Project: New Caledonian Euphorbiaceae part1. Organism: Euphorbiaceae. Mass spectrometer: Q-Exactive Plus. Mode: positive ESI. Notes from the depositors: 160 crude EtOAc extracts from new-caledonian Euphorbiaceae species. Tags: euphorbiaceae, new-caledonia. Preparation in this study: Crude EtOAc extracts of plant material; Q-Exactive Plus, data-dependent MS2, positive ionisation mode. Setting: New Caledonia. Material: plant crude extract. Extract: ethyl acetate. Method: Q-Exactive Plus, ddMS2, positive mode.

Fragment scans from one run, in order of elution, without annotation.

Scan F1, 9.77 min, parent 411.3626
55.0549  23; 57.0706  19; 69.0705  36; 71.0861  16; 81.0704  58; 83.0497  5; 83.0860  100; 85.1015  6; 93.0703  6; 95.0859  15; 97.0651  43; 97.1015  15; 107.0492  8; 107.0857  8; 109.0650  33; 109.1015  8; 123.1170  5; 135.1168  8; 157.1010  7; 163.1479  8; 175.1119  5; 411.3622  79

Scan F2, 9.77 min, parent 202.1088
79.0295  4; 93.0450  5; 120.0557  16; 134.0710  4; 161.0820  100; 162.0872  5; 179.0927  7; 202.1082  10

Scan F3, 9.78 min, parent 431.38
57.0705  11; 71.0861  8; 149.0960  5; 163.1116  5; 164.0831  38; 165.0909  100; 166.0943  32; 167.0703  4; 177.0909  5; 191.1064  4; 205.1221  11; 206.1256  5; 431.3831  5

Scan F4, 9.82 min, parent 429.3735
57.0706  17; 69.0704  4; 71.0861  15; 81.0704  6; 85.1016  7; 95.0858  6; 149.0960  10; 163.1115  15; 164.0832  9; 165.0909  100; 166.0942  6; 175.1116  5; 177.0909  13; 191.1064  12; 205.1221  14; 219.1378  5

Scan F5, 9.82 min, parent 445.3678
55.0549  27; 57.0705  70; 69.0704  79; 71.0861  41; 81.0703  46; 83.0859  78; 85.1015  20; 93.0701  22; 95.0858  48; 97.1014  48; 107.0858  33; 109.1013  36; 111.1171  24; 121.1010  28; 123.1167  19; 135.1166  18; 137.0596  25; 139.0752  100; 149.1324  17; 151.0751  20; 165.0545  30; 165.0908  30

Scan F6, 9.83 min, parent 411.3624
55.0548  12; 57.0705  15; 69.0704  21; 71.0860  11; 81.0703  77; 83.0859  48; 85.1014  9; 93.0702  7; 95.0858  21; 97.0650  20; 97.1013  9; 107.0491  14; 107.0855  8; 109.0648  15; 109.1012  8; 121.1012  7; 135.1165  14; 145.1012  7; 147.1167  6; 157.1007  9; 163.1479  6; 411.3616  100

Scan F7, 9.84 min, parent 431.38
57.0706  10; 71.0862  8; 149.0961  4; 163.1119  5; 164.0832  35; 165.0910  100; 166.0944  31; 167.0703  6; 177.0912  5; 191.1061  5; 205.1223  11; 206.1260  5; 431.3844  5

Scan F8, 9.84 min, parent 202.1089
63.9912  10; 79.0296  5; 93.0451  4; 120.0559  16; 121.0637  4; 134.0713  5; 161.0821  100; 162.0863  6; 179.0927  5; 202.1089  12

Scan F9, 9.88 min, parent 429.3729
57.0705  17; 71.0860  14; 81.0703  5; 85.1015  8; 95.0858  6; 149.0959  10; 163.1114  14; 164.0831  10; 165.0908  100; 166.0941  7; 175.1116  4; 177.0908  11; 191.1064  11; 205.1220  15; 219.1374  4

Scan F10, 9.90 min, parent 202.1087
79.0294  5; 93.0452  6; 120.0558  16; 121.0641  5; 161.0820  100; 162.0867  8; 179.0924  6; 202.1085  16

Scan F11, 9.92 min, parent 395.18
81.0702  5; 98.0967  100; 182.1537  16; 311.1169  52; 312.1205  5

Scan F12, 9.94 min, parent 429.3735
57.0705  17; 69.0705  5; 71.0861  15; 81.0703  6; 85.1016  7; 95.0858  6; 149.0960  10; 163.1116  17; 164.0830  10; 165.0909  100; 166.0944  6; 175.1116  5; 177.0909  13; 191.1065  15; 205.1221  15; 219.1376  5

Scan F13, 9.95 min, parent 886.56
475.2118  28; 477.2253  13; 485.2340  20; 502.2375  9; 503.2446  84; 515.2447  33; 517.2237  8; 521.2588  40; 531.2394  100; 535.2312  8; 536.2416  11; 541.2232  10; 547.2339  18; 548.2411  25; 549.2499  91; 550.2574  20; 559.2342  61; 563.2657  11; 577.2447  15; 591.2603  65; 608.2621  14; 609.2707  87

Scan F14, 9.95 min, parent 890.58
476.2127  29; 477.2169  31; 503.2430  39; 504.2475  83; 505.2523  70; 516.2475  32; 517.2521  29; 522.2633  36; 523.2679  31; 531.2396  28; 532.2424  98; 533.2454  81; 549.2470  44; 550.2529  100; 551.2568  99; 552.2614  33; 560.2373  54; 561.2401  57; 592.2636  47; 593.2670  57; 610.2734  76; 611.2771  88

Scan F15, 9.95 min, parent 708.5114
57.0707  6; 383.1410  11; 439.2032  52; 440.2071  16; 495.2659  100; 496.2696  36; 497.2733  4; 551.3293  12; 552.3323  5

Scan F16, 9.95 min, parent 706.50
57.0707  5; 383.1403  13; 439.2033  49; 440.2074  7; 495.2660  100; 496.2698  16; 551.3286  12

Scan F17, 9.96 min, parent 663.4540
57.0706  13; 327.0777  8; 383.1408  41; 384.1431  5; 439.2034  100; 440.2069  14; 495.2661  96; 496.2693  17; 663.4633  5

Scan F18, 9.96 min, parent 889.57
476.2143  29; 486.2401  22; 503.2445  52; 504.2487  76; 505.2545  23; 516.2484  33; 521.2592  24; 522.2629  37; 531.2401  54; 532.2431  97; 533.2464  31; 549.2490  64; 550.2538  100; 551.2589  47; 559.2341  28; 560.2377  60; 591.2608  29; 592.2646  59; 593.2667  25; 609.2703  43; 610.2745  81; 611.2772  32

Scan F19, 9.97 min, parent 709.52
57.0708  6; 383.1419  13; 384.1447  5; 439.2045  53; 440.2078  21; 441.2110  4; 495.2672  100; 496.2706  51; 497.2733  9; 551.3301  12; 552.3340  8

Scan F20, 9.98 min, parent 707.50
57.0707  6; 383.1414  11; 439.2042  51; 440.2077  12; 495.2669  100; 496.2702  26; 551.3296  12

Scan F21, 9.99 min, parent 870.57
459.2184  14; 460.2256  6; 519.2399  7; 533.2560  100; 592.2693  35; 593.2771  98

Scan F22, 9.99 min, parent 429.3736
57.0706  18; 71.0861  13; 81.0705  5; 85.1017  7; 95.0859  6; 109.1017  5; 149.0963  10; 163.1118  16; 164.0835  9; 165.0911  100; 166.0941  5; 175.1120  5; 177.0910  10; 191.1068  12; 205.1223  14; 219.1379  5

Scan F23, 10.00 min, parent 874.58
459.2182  5; 460.2224  13; 461.2269  12; 462.2330  8; 493.2553  4; 520.2421  4; 521.2450  5; 533.2546  30; 534.2582  85; 535.2614  81; 536.2641  16; 592.2695  5; 593.2735  38; 594.2782  100; 595.2819  96; 596.2848  25

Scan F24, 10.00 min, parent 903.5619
459.2181  24; 491.2021  46; 492.2063  37; 501.2352  33; 503.2508  57; 504.2452  21; 518.2311  27; 519.2411  96; 520.2455  44; 529.2232  23; 530.2301  26; 531.2411  42; 533.2637  25; 537.2541  55; 547.2367  57; 548.2377  22; 564.2367  29; 565.2454  100; 566.2501  44; 592.2700  37; 607.2579  34; 625.2671  27

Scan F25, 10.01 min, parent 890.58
476.2155  32; 477.2191  30; 503.2449  39; 504.2491  87; 505.2534  64; 516.2490  35; 517.2528  32; 522.2634  39; 523.2669  33; 531.2405  31; 532.2440  91; 533.2473  90; 549.2491  42; 550.2538  100; 551.2580  99; 552.2630  38; 560.2385  51; 561.2419  61; 592.2653  51; 593.2680  60; 610.2751  74; 611.2779  88

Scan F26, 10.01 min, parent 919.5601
267.1491  30; 268.1576  27; 269.1651  26; 475.2121  40; 476.2209  26; 503.2546  36; 517.2250  28; 519.2453  34; 535.2393  56; 536.2416  33; 547.2360  92; 548.2431  43; 549.2526  72; 563.2298  34; 579.2643  41; 581.2411  39; 591.2195  26; 597.2350  29; 607.2575  99; 608.2637  100; 613.2705  38; 641.2626  54

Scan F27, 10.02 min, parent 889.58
476.2155  27; 486.2417  21; 503.2451  51; 504.2494  76; 515.2452  23; 516.2489  32; 521.2615  24; 522.2636  41; 531.2404  49; 532.2441  98; 533.2480  30; 549.2499  67; 550.2547  100; 551.2598  48; 559.2354  31; 560.2389  59; 591.2615  32; 592.2651  69; 593.2682  24; 609.2717  43; 610.2753  86; 611.2789  33

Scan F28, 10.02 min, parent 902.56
491.2021  44; 492.2098  27; 499.2141  23; 501.2325  40; 503.2415  40; 518.2322  20; 519.2422  92; 520.2468  21; 527.2110  18; 529.2254  46; 530.2290  28; 531.2354  19; 535.2396  21; 536.2447  20; 537.2562  37; 547.2354  37; 563.2305  35; 564.2344  32; 565.2466  100; 566.2491  21; 607.2565  19; 623.2509  26

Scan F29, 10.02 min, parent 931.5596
491.2030  10; 501.2313  22; 503.2492  39; 519.2422  32; 520.2505  14; 531.2426  19; 537.2532  33; 538.2580  15; 547.2357  100; 548.2397  27; 557.2190  12; 565.2475  41; 566.2551  13; 575.2308  34; 576.2335  12; 579.2610  15; 593.2404  20; 607.2564  54; 608.2618  12; 625.2679  31; 635.2526  26; 653.2640  16

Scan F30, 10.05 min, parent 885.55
475.2113  14; 477.2216  5; 487.2100  5; 491.2052  7; 501.2304  20; 502.2400  8; 503.2459  76; 519.2425  7; 521.2604  14; 529.2249  4; 531.2413  9; 534.2271  10; 535.2386  5; 547.2356  100; 548.2413  19; 549.2511  26; 575.2308  5; 579.2625  26; 606.2485  6; 607.2568  36; 608.2631  8; 609.2731  6

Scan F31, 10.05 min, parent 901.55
69.0707  19; 475.2119  18; 491.2027  52; 492.2148  19; 499.2151  56; 501.2341  45; 503.2429  22; 517.2260  42; 518.2335  24; 519.2425  74; 527.2105  43; 529.2248  100; 530.2293  22; 535.2389  40; 536.2484  21; 537.2594  19; 547.2361  18; 563.2313  51; 564.2382  34; 565.2465  88; 595.2570  21; 623.2507  42

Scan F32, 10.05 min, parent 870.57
459.2188  15; 460.2257  7; 519.2400  8; 531.2407  4; 533.2563  100; 592.2697  35; 593.2774  94

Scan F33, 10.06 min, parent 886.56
475.2122  32; 477.2255  13; 485.2343  20; 502.2370  10; 503.2451  90; 515.2452  32; 517.2234  9; 521.2592  42; 531.2400  100; 535.2316  10; 536.2420  12; 541.2242  9; 547.2346  23; 548.2418  28; 549.2504  100; 550.2581  20; 559.2346  60; 563.2661  13; 577.2451  17; 591.2609  66; 608.2631  14; 609.2713  91

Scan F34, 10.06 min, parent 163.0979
54.0346  73; 80.0374  8; 81.0453  59; 95.0609  11; 97.0765  6; 113.9642  11; 121.0637  7; 122.0716  94; 123.0801  4; 135.1043  5; 136.0871  61; 140.0816  7; 149.1200  5; 163.0980  100

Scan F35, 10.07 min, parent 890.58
476.2144  30; 477.2166  30; 503.2434  31; 504.2484  74; 505.2521  65; 516.2479  34; 517.2522  24; 522.2624  40; 523.2655  34; 531.2393  29; 532.2433  89; 533.2463  83; 549.2480  40; 550.2534  100; 551.2576  98; 552.2622  34; 560.2380  53; 561.2410  50; 592.2646  51; 593.2675  56; 610.2742  68; 611.2776  77

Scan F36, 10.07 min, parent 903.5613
491.2014  40; 492.2058  33; 501.2319  26; 503.2491  55; 505.2242  19; 518.2299  18; 519.2410  100; 520.2464  38; 529.2240  18; 530.2261  20; 531.2406  31; 533.2627  22; 537.2533  48; 538.2615  20; 547.2343  54; 548.2371  19; 564.2333  27; 565.2445  92; 566.2485  43; 592.2700  29; 607.2559  31; 625.2657  20

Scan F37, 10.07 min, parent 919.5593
253.1344  23; 267.1486  26; 475.2153  37; 476.2192  22; 503.2542  32; 517.2274  22; 519.2462  28; 534.2301  23; 535.2347  67; 536.2413  29; 547.2348  82; 548.2414  34; 549.2516  70; 553.2479  23; 563.2292  30; 579.2620  35; 581.2402  29; 607.2570  89; 608.2629  100; 613.2649  33; 623.2551  28; 641.2611  45

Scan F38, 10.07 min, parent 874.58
459.2196  4; 460.2222  14; 461.2268  13; 462.2343  8; 520.2422  5; 521.2454  5; 533.2553  29; 534.2587  85; 535.2618  83; 536.2649  19; 592.2679  5; 593.2741  39; 594.2788  100; 595.2825  97; 596.2854  23

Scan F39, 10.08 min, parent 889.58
476.2135  29; 477.2202  22; 503.2433  53; 504.2479  80; 505.2533  27; 516.2471  37; 521.2582  26; 522.2617  39; 531.2390  51; 532.2420  97; 533.2457  33; 549.2477  63; 550.2526  100; 551.2578  44; 559.2332  34; 560.2368  60; 591.2598  31; 592.2631  60; 593.2653  22; 609.2692  51; 610.2732  84; 611.2755  32

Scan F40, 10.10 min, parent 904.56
459.2206  31; 492.2034  42; 501.2299  36; 503.2480  72; 504.2525  45; 519.2405  100; 520.2457  75; 521.2557  38; 531.2394  61; 532.2474  39; 533.2600  43; 537.2537  71; 538.2570  55; 547.2340  90; 548.2378  69; 565.2451  83; 566.2479  95; 592.2693  47; 593.2711  32; 607.2571  62; 608.2586  36; 625.2647  48

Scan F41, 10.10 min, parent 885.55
69.0705  5; 475.2098  14; 477.2234  5; 487.2084  5; 491.2045  7; 501.2292  19; 502.2382  8; 503.2449  79; 519.2416  8; 521.2594  15; 531.2403  9; 534.2266  11; 535.2652  4; 547.2346  100; 548.2405  20; 549.2505  27; 579.2614  26; 591.2611  4; 606.2482  6; 607.2557  42; 608.2624  9; 609.2729  6

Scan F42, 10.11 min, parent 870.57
459.2176  14; 460.2246  6; 519.2388  7; 531.2396  4; 533.2551  100; 592.2682  35; 593.2760  99

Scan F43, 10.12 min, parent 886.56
475.2130  29; 477.2256  13; 485.2348  19; 502.2380  10; 503.2456  86; 515.2454  32; 517.2242  9; 521.2604  39; 531.2405  100; 535.2324  9; 536.2421  11; 541.2244  9; 547.2348  19; 548.2423  28; 549.2510  94; 550.2585  18; 559.2351  60; 563.2664  13; 577.2457  15; 591.2614  66; 608.2634  15; 609.2719  92

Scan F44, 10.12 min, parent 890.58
476.2138  31; 477.2183  31; 503.2431  40; 504.2473  85; 505.2517  69; 516.2466  34; 517.2517  29; 522.2621  35; 523.2657  35; 531.2389  34; 532.2424  93; 533.2457  86; 549.2476  46; 550.2523  100; 551.2568  97; 552.2610  36; 560.2371  55; 561.2402  58; 592.2632  50; 593.2664  64; 610.2734  76; 611.2766  86

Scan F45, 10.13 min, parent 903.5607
69.0704  21; 491.1998  34; 492.2038  27; 501.2306  30; 502.2356  18; 503.2487  56; 519.2394  75; 520.2444  32; 529.2210  20; 530.2250  17; 531.2408  31; 533.2576  24; 537.2521  49; 538.2579  25; 547.2329  62; 548.2385  19; 564.2311  24; 565.2444  100; 566.2491  42; 592.2700  28; 607.2554  38; 625.2640  20

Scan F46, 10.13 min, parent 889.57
476.2146  29; 503.2435  55; 504.2478  84; 505.2532  25; 515.2435  23; 516.2472  34; 521.2581  22; 522.2623  37; 531.2389  54; 532.2422  99; 533.2454  33; 549.2485  68; 550.2532  100; 551.2577  48; 559.2338  31; 560.2373  63; 591.2606  28; 592.2632  63; 593.2663  25; 609.2699  49; 610.2738  94; 611.2770  33

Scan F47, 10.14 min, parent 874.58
459.2165  5; 460.2205  13; 461.2259  14; 462.2319  6; 520.2426  5; 521.2446  5; 533.2544  32; 534.2577  86; 535.2608  84; 536.2640  18; 592.2673  5; 593.2726  40; 594.2777  100; 595.2815  96; 596.2833  25

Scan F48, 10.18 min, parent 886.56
475.2105  28; 477.2244  12; 485.2330  20; 502.2353  10; 503.2436  88; 515.2435  33; 517.2220  9; 521.2584  39; 531.2385  100; 535.2307  9; 536.2404  11; 541.2228  9; 547.2331  22; 548.2401  25; 549.2491  90; 550.2570  20; 559.2331  61; 563.2642  13; 577.2432  15; 591.2593  66; 608.2622  13; 609.2698  90

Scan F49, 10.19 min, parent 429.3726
57.0706  19; 69.0703  5; 71.0860  16; 81.0703  6; 85.1017  7; 95.0859  7; 149.0959  11; 163.1115  16; 164.0827  9; 165.0908  100; 166.0946  7; 175.1118  5; 177.0909  14; 191.1065  15; 205.1219  13; 219.1369  4; 311.2939  4

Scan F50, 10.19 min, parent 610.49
111.0442  10; 135.1167  4; 165.0908  100; 166.0942  11; 181.1219  11; 203.1067  5; 217.1218  6; 311.2941  4

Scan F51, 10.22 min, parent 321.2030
93.0701  5; 95.0862  4; 110.0602  4; 153.0938  6; 246.9950  6; 321.2022  100

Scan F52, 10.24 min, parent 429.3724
57.0705  19; 69.0704  5; 71.0859  14; 81.0702  7; 83.0858  4; 85.1015  8; 95.0857  6; 109.1010  4; 149.0957  11; 163.1114  14; 164.0830  10; 165.0907  100; 166.0944  5; 175.1119  7; 177.0905  13; 191.1063  11; 205.1219  17; 219.1376  5; 311.2923  7

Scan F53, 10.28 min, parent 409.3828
57.0704  10; 67.0547  11; 69.0703  12; 81.0703  51; 83.0859  11; 93.0702  8; 95.0857  100; 107.0858  25; 109.1013  55; 111.1167  9; 119.0855  9; 121.1011  32; 123.1167  34; 133.1009  12; 135.1166  20; 137.1322  59; 149.1322  26; 161.1322  14; 163.1473  18; 189.1638  9; 191.1790  12; 231.2104  8

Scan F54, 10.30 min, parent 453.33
187.0367  20; 208.8826  15; 226.8931  24; 280.8672  5; 285.8142  21; 287.8309  11; 290.7957  5; 291.8038  17; 298.8231  5; 308.8073  62; 309.8138  12; 314.8202  4; 318.7917  91; 325.8116  18; 326.8185  18; 336.8021  100; 343.8200  6; 359.8175  5; 363.7894  14; 381.7995  14; 453.3350  28

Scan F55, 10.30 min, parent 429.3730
57.0705  19; 71.0861  13; 81.0704  6; 85.1016  7; 95.0857  7; 109.1014  5; 149.0958  9; 163.1113  16; 164.0831  8; 165.0909  100; 166.0937  5; 175.1118  6; 177.0909  10; 191.1066  13; 205.1222  15; 219.1374  6; 311.2944  7

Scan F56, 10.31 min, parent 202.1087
120.0557  15; 121.0641  5; 161.0820  100; 162.0873  5; 179.0926  7; 202.1088  11

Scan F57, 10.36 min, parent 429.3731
57.0706  19; 63.9189  11; 69.0706  5; 71.0862  13; 81.0704  7; 83.0860  4; 85.1017  8; 95.0859  7; 109.1012  6; 149.0961  9; 163.1118  12; 164.0832  11; 165.0911  100; 166.0948  5; 175.1113  6; 177.0910  13; 191.1068  11; 205.1222  15; 219.1384  4; 311.2946  11

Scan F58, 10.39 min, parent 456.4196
57.0706  3; 60.0450  12; 69.0704  3; 70.0656  4; 71.0860  3; 81.0703  19; 93.0702  5; 95.0859  5; 97.1014  3; 105.0700  2; 107.0857  4; 109.1013  4; 119.0857  2; 121.1011  3; 123.1169  2; 135.1170  3; 147.1163  3; 149.1322  3; 161.1326  3; 397.3815  3; 438.4104  3; 456.4196  100

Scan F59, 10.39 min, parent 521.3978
57.0704  7; 81.0703  9; 93.0701  5; 107.0852  6; 121.1014  6; 131.8853  5; 145.1013  6; 228.2488  5; 311.2953  11; 382.2504  5; 424.4144  5; 521.3975  100

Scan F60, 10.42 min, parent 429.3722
57.0706  19; 63.9169  10; 69.0704  5; 71.0861  15; 81.0703  6; 83.0859  4; 85.1017  8; 95.0859  7; 109.1014  5; 149.0960  10; 163.1114  18; 164.0830  8; 165.0909  100; 166.0945  7; 175.1119  4; 177.0909  14; 191.1069  11; 205.1221  13; 219.1375  7; 311.2927  10

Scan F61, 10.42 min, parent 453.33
95.0857  4; 187.0361  22; 201.8645  6; 208.8833  23; 226.8936  22; 280.8662  5; 285.8155  21; 287.8312  10; 291.8047  19; 298.8239  6; 308.8075  58; 309.8129  10; 318.7566  4; 318.7917  94; 325.8100  24; 326.8178  18; 336.8023  100; 336.8420  5; 359.8168  11; 363.7886  13; 381.8000  12; 453.3338  56

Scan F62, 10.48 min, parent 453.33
95.0858  5; 187.0366  24; 208.8825  18; 226.8928  27; 269.8194  4; 280.8668  6; 285.8152  21; 287.8307  7; 291.8040  21; 298.8240  5; 308.8069  62; 309.8145  7; 318.7914  100; 319.7951  5; 325.8091  25; 326.8163  18; 336.8018  91; 343.8201  6; 359.8180  5; 363.7883  7; 381.8000  12; 453.3335  36

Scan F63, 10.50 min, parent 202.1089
79.0295  5; 93.0450  5; 120.0557  12; 161.0820  100; 162.0867  5; 179.0924  5; 202.1085  13
